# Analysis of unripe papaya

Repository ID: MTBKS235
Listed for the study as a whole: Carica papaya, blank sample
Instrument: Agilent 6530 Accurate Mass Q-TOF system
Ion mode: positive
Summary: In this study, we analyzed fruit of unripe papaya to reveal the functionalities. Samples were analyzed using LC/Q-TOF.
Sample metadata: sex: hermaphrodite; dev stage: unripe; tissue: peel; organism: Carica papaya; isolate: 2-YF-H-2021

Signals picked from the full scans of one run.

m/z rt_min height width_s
408.312 34.84 1.5e3 2
489.296 34.84 1.2e3 6
748.038 34.87 1.3e3 11
482.394 34.87 1.3e3 4
274.273 34.87 1.9e3 19
496.420 34.88 1.3e3 1
158.153 34.89 1.4e3 38
193.144 34.89 1.6e3 17
102.088 34.89 1.6e3 5
308.279 34.89 1.4e3 8
149.023 34.89 1.4e3 10
163.132 34.92 1.4e3 4
438.376 34.92 1.3e3 11
420.320 34.93 1.4e3 18
408.313 34.94 1.7e3 6
102.087 34.94 1.3e3 6
924.015 34.95 2.4e3 8
149.022 34.97 1.2e3 4
279.161 34.98 1.3e3 14
275.265 34.98 1.2e3 4
350.323 34.98 1.3e3 5
218.208 34.99 1.5e3 1
748.037 34.99 1.4e3 4
694.141 34.99 2.0e3 20
228.197 34.99 1.9e3 10
438.377 35.00 1.3e3 7
410.345 35.00 1.2e3 6
394.348 35.01 1.2e3 16
218.210 35.01 1.5e3 20
496.417 35.03 1.4e3 16
512.415 35.03 1.3e3 27
350.325 35.04 1.6e3 7
572.436 35.04 2.6e3 161
291.250 35.04 1.2e3 5
369.427 35.05 2.3e3 8
308.279 35.05 1.4e3 8
228.195 35.06 1.7e3 3
149.025 35.06 1.4e3 5
274.273 35.08 1.9e3 19
279.158 35.09 1.5e3 3
